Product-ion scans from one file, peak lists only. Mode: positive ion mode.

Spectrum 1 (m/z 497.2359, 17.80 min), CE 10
178.2292 3
497.2359 100

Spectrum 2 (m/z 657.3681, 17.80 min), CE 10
60.9801 3
132.0647 3
147.9736 3
178.2278 5
230.9469 3
250.8309 3
268.7448 3
268.9164 3
286.1297 2
289.7870 3
321.6966 3
355.6522 3
591.1208 3
628.0969 3
645.0411 3
657.3677 100

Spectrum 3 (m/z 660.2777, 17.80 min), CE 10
104.8700 2
116.9673 2
176.0709 17
230.0836 3
263.9492 2
309.1821 5
352.1036 4
359.1611 3
370.9650 2
379.6922 2
393.8271 3
431.7447 3
442.3429 3
473.7325 3
484.2449 100
545.6674 2
624.3925 2

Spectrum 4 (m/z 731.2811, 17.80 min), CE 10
52.9454 2
78.0379 2
105.8730 2
138.8386 4
174.8129 2
202.2024 4
218.0847 4
236.7644 4
286.7888 4
329.9768 4
341.0327 4
403.0907 9
449.1263 4
477.9128 4
497.9388 3
525.0035 4
555.2495 14
561.1520 5
661.1959 4
707.7054 5
731.2809 100

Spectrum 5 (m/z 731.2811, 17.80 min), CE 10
134.8779 1
217.2077 1
226.2720 1
318.3697 1
319.6538 1
365.9164 1
385.1181 3
403.0901 8
403.1277 3
463.0722 1
463.4208 1
471.1191 2
479.5586 1
543.1392 2
555.2471 15
561.1472 6
731.2805 100

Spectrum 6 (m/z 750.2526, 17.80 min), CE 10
141.9472 3
153.1359 2
227.0145 3
283.2551 3
386.0782 5
403.0916 12
404.0887 100
411.9102 3
422.0995 4
431.3488 2
437.7405 2
440.5279 3
445.1194 3
485.0768 3
533.4811 3
574.2207 13
580.1219 8
750.2521 9

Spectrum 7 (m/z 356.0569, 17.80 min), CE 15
259.0034 3
268.0907 4
270.0424 2
271.0399 100
289.0504 4
291.0536 6
309.0650 6
309.9003 3
315.0511 11
332.9168 4
333.0638 23
333.0768 15
351.0880 9

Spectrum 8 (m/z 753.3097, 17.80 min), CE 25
65.8979 3
120.9777 3
185.9241 3
215.1407 3
379.1279 10
409.1873 4
414.2110 3
425.1103 7
425.4094 3
452.1918 7
577.2767 100
748.7905 3

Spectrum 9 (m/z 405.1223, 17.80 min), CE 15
54.9351 2
75.9888 2
101.0666 2
120.0949 2
133.1541 2
183.0804 7
189.0429 2
200.1257 2
201.0912 5
205.0867 2
207.0544 2
229.0529 2
229.0896 16
259.1590 2
301.9990 1
302.1805 1
305.0656 3
319.1287 3
358.0911 2
363.1073 19
397.1111 2
405.1216 100

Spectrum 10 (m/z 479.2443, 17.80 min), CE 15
60.0905 2
77.9394 1
78.8973 2
102.0037 2
178.2263 5
180.1032 2
303.0863 5
303.1216 2
303.1703 3
329.7518 1
333.0521 2
387.2002 1
398.6553 2
415.7796 2
471.4792 2
479.2431 100

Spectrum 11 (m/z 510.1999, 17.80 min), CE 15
114.0103 1
135.9991 1
172.0358 1
249.1960 1
263.9153 1
336.3080 1
347.8982 1
353.7113 1
389.1469 2
469.0663 3
491.2733 1
510.1994 100

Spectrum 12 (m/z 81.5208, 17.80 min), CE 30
53.0388 5
54.0340 4
56.9650 100
63.9425 25
67.0418 4
70.0127 2
74.9755 2
79.0181 5
79.0545 4

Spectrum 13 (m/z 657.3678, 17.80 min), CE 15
50.0172 3
61.9077 2
81.9681 3
114.0818 3
127.9614 3
128.9515 2
155.0504 3
178.2149 8
188.0378 4
198.1847 3
204.0869 7
214.0405 3
239.8268 3
264.2534 3
274.0923 5
274.8013 3
292.1027 5
335.2765 3
360.2975 3
467.0960 4
522.3674 3
604.2985 4
628.9175 3
657.3669 100

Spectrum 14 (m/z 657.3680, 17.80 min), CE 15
65.9877 1
80.0573 1
82.9875 1
91.0162 1
126.9530 1
168.0659 1
178.2288 3
204.0872 3
230.9534 1
274.0922 3
336.6882 1
360.7736 1
380.8022 1
415.8773 1
448.6935 1
465.4409 1
488.9390 1
522.9741 1
576.9894 1
657.3675 100

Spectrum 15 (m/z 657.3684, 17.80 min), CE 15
56.0635 2
73.9566 2
93.9966 2
95.8712 1
170.1662 2
173.0231 2
178.2261 2
187.8224 2
198.1099 2
274.0926 3
292.1031 2
300.1581 2
336.3094 2
352.7484 2
366.1392 3
404.2642 2
460.7213 2
499.0023 2
641.0204 2
657.3674 100

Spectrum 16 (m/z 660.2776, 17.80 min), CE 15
80.9128 3
81.0334 3
176.0710 100
191.2133 3
309.1815 22
325.4055 3
352.1046 10
359.1625 9
457.4336 3
474.8355 3
484.2451 87
484.2837 5
529.1874 3
540.8768 3
627.9863 2
652.0845 4

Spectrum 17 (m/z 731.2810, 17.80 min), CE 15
63.8944 3
97.9926 3
131.8387 4
343.0564 5
385.1167 10
403.0945 24
403.1267 31
428.1307 4
445.1392 7
453.9232 4
461.1350 5
468.8579 5
471.1181 16
481.1408 5
527.4052 4
543.1398 11
555.2484 100
561.1503 36
699.1372 4
713.2657 5
731.2803 83

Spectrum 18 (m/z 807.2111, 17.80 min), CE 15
178.2279 3
199.0210 2
239.0677 16
415.0997 100

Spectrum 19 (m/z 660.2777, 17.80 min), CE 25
176.0710 100
178.2271 5
291.1708 7
309.1818 10
352.1035 6
484.2466 2

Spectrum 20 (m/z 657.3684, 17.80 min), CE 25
109.0163 7
117.9150 6
142.8374 7
161.8976 6
222.7728 6
274.0924 7
343.8621 7
403.9894 7
517.0932 5
657.3671 100

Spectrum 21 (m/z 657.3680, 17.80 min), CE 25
114.0667 6
138.0547 5
165.1281 5
177.1289 4
204.0866 6
271.7750 4
274.0929 8
292.1053 4
311.1172 12
329.1278 8
385.1181 6
391.8281 5
403.1271 6
405.0239 3
484.8013 5
508.1110 5
564.9927 5
575.6517 5
608.8321 5
657.3674 100

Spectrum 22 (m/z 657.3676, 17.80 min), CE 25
52.0606 1
84.0177 1
148.0135 1
168.0657 2
174.8657 1
195.1704 1
258.8110 1
274.0919 2
277.2401 1
298.6960 1
340.8204 1
448.2090 1
503.0081 1
657.3673 100

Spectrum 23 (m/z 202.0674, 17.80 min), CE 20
116.9749 8
132.9697 59
134.9854 8
150.9803 61
160.9646 31
164.9958 4
173.9962 16
178.9752 100
179.0001 11
197.0121 2

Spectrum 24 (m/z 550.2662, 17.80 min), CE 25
58.0879 2
115.9637 2
182.0948 2
251.1725 2
270.0156 2
271.0513 2
319.3076 2
345.3067 2
374.2328 10
389.0335 2
515.3774 2
550.2659 100

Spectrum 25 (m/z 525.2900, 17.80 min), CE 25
71.9414 1
99.9394 2
182.0481 2
217.0484 2
228.1102 1
276.9202 2
278.2419 1
349.0109 1
350.3296 2
426.3614 2
525.2891 100

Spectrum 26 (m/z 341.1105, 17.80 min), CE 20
82.9878 3
102.9685 3
131.0014 3
135.1166 4
159.9826 3
207.0312 4
227.0581 3
227.0956 4
245.1054 4
251.8087 3
279.1104 25
281.1071 4
291.9887 3
295.0640 5
317.2547 3
323.1004 100
324.0845 4
326.3773 4
336.8948 4
341.1111 58

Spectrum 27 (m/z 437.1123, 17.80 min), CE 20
134.0324 5
136.0481 3
171.0799 7
235.1006 3
239.0205 4
261.0498 54
261.0884 8
261.1113 11
261.1466 4
279.0530 4
279.0902 48
279.1222 4
282.1462 27
297.1007 12
303.0904 45
307.0849 12
321.1003 30
325.1279 7
326.1363 12
333.1005 7
337.0954 5
347.0796 8
357.1003 9
363.0752 6
375.1109 4
377.0905 100
377.1187 4
393.1891 3

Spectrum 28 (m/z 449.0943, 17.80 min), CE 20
188.0659 2
227.0581 13
245.0687 15
273.1112 3
287.0785 4
359.1003 5
391.1357 2
403.0904 100
421.1000 4

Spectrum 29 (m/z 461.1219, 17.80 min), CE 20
89.0598 3
133.0859 3
162.1124 6
163.1162 3
178.2266 4
225.0577 3
243.0681 8
266.0845 2
267.0677 4
267.1226 3
271.0636 3
285.0777 18
285.1117 6
287.8698 2
297.0788 8
299.0575 3
313.0738 5
325.0736 6
339.0907 3
341.0682 6
355.0845 3
371.0786 3
383.0794 7
401.0895 100
402.0927 4
425.1453 6
442.1169 3
443.1519 2

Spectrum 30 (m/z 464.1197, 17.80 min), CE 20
56.9949 2
126.0561 2
200.9036 2
228.0558 3
235.1694 7
247.0864 2
253.1796 5
288.0765 12
300.0766 4
316.0719 4
324.0773 3
328.0709 3
344.0677 3
358.0822 3
360.0981 5
363.1115 3
404.0883 100
405.0855 13
422.1001 4

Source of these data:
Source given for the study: Homo sapiens
Data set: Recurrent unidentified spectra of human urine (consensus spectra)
